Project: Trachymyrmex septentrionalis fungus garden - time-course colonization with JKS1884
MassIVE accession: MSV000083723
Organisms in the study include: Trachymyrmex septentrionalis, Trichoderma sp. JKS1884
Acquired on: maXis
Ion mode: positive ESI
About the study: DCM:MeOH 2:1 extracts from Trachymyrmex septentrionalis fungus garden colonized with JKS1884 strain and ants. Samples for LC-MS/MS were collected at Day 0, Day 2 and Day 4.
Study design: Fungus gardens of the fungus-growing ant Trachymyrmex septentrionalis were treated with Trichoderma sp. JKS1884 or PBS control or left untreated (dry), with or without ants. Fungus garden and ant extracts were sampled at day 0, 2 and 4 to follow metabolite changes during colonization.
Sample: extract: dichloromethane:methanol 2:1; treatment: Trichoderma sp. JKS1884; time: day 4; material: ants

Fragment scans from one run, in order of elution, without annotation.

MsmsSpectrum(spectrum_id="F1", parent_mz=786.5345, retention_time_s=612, masses=[123.097,124.091,125.088,495.262,551.327,552.335,607.389,608.398,663.457,664.459], heights=[12,100,12,15,15,4,14,4,5,5])

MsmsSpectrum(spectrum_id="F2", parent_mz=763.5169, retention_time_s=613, masses=[97.084,98.077,101.077,102.083,102.133,164.009,621.484], heights=[4,10,100,4,39,11,7])

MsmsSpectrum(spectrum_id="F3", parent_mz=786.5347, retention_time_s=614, masses=[123.097,124.091,125.087,184.073,495.265,496.271,551.329,607.392,663.453], heights=[13,100,20,5,9,4,11,10,4])

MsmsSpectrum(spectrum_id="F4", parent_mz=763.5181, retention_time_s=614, masses=[98.081,101.077,102.134,103.139,164.011,621.482], heights=[4,100,42,5,10,5])

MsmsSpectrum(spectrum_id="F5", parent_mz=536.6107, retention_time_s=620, masses=[281.295,282.279,283.282,284.331,285.334,299.303,534.595,536.611], heights=[2,13,3,3,1,2,1,100])

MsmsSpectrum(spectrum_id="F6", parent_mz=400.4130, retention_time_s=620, masses=[142.980,268.305,282.315,283.317,284.337,300.331,310.347,312.365,344.351,345.363], heights=[7,8,100,15,13,24,11,9,36,16])

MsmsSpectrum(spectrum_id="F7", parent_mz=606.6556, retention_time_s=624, masses=[267.269,284.344,296.329,297.335,298.303,323.326,340.396,352.389,604.643,606.651], heights=[5,3,4,5,3,10,3,4,8,100])

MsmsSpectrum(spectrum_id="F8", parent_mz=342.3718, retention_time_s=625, masses=[240.271,254.285,255.285,256.295,272.294,273.298,282.316,310.351,340.393,342.370], heights=[13,100,20,16,62,12,15,12,91,24])

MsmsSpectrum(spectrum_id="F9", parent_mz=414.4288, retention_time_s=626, masses=[102.096,282.313,284.327,300.328,310.347,338.378,340.394,394.434,396.414,414.426], heights=[41,33,38,39,19,54,100,28,18,32])

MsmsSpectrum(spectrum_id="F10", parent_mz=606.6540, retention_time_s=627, masses=[267.264,270.304,296.332,323.331,324.331,352.392,590.649,604.639,604.667,606.655], heights=[4,3,8,10,5,9,4,5,5,100])

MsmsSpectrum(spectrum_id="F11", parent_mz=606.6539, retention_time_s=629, masses=[267.262,282.322,295.302,296.332,323.329,340.395,352.392,370.373,604.643,606.654], heights=[7,5,2,13,10,3,9,2,5,100])

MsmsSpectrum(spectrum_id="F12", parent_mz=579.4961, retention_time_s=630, masses=[268.298,282.284,296.332,300.323,301.327,324.362,326.369,576.638,577.652,579.495], heights=[3,4,5,12,4,4,3,2,3,100])

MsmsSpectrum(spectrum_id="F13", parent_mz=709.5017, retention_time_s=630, masses=[439.199,495.267,496.270,551.328,552.323,607.385,608.394,641.513,642.515,663.454], heights=[11,48,12,52,14,34,16,100,47,17])

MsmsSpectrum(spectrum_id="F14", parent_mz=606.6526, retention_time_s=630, masses=[267.266,282.320,296.331,297.331,323.328,324.330,340.386,352.395,356.403,606.652], heights=[5,6,10,10,7,3,3,9,4,100])

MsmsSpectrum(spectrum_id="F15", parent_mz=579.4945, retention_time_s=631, masses=[267.267,282.280,296.332,297.332,300.326,324.361,352.383,562.622,577.641,579.494], heights=[2,4,5,2,15,7,3,4,3,100])

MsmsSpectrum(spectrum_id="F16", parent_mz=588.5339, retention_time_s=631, masses=[149.065,163.113,179.052,276.264,284.329,340.375,341.316,427.228,586.648,588.535], heights=[19,7,5,6,19,12,6,6,6,100])

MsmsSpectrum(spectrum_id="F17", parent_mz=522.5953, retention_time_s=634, masses=[268.299,270.276,270.315,284.334,296.331,352.349,370.368,520.539,520.583,522.593], heights=[8,9,9,7,8,5,8,7,6,100])

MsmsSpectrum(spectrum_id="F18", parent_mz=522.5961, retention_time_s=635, masses=[242.292,268.301,270.311,296.334,310.342,352.350,370.367,506.563,520.578,522.595], heights=[3,9,9,8,4,4,5,4,10,100])

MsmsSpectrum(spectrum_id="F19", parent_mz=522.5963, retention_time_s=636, masses=[267.267,268.299,270.315,282.316,296.327,356.382,370.365,519.257,520.582,522.593], heights=[2,6,5,4,10,3,6,2,7,100])

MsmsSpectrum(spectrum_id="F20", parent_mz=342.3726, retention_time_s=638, masses=[171.198,198.228,254.288,255.287,268.301,272.252,272.293,282.312,310.344,340.391], heights=[5,5,11,7,6,5,19,11,11,100])

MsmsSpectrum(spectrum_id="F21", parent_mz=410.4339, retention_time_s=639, masses=[282.315,284.329,338.375,340.357,354.365,356.387,392.422,394.442,408.417,410.434], heights=[4,3,6,5,2,17,7,3,3,100])

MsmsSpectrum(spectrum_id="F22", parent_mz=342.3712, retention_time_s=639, masses=[254.292,272.292,310.339,340.391,342.369], heights=[5,13,9,100,4])

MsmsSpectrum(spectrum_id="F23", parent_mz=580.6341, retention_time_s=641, masses=[267.268,268.299,282.279,296.329,300.327,324.358,352.392,562.628,578.626,580.636], heights=[10,12,16,22,42,27,10,12,67,100])

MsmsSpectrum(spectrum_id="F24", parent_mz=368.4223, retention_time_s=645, masses=[133.089,185.125,187.111,204.052,280.298,323.112,352.371,366.415,368.424], heights=[5,6,7,5,13,5,6,6,100])

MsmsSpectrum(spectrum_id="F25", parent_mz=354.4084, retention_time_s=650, masses=[282.311,300.326,301.328,310.347,354.408], heights=[2,22,3,3,100])

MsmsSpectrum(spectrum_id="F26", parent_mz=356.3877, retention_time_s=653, masses=[282.314,300.325,301.330,354.408], heights=[8,100,17,53])

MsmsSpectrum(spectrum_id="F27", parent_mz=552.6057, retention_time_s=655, masses=[267.270,282.317,284.329,296.331,297.328,300.327,356.389,534.588,550.618,552.604], heights=[24,6,11,48,12,7,31,9,100,95])

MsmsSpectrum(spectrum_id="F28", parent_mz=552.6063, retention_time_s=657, masses=[267.265,282.317,296.329,297.339,338.368,356.387,357.390,534.588,550.622,552.605], heights=[16,9,49,9,8,37,13,10,100,85])

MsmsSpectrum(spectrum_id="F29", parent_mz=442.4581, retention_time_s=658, masses=[106.995,338.374,339.378,340.392,341.395,352.396,356.388,357.394,424.440,440.394], heights=[7,63,19,100,22,7,55,14,12,9])

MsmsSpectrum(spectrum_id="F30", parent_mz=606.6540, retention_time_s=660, masses=[267.273,282.322,296.332,323.328,340.391,352.391,353.400,370.347,604.672,606.654], heights=[7,4,10,5,3,9,5,4,6,100])
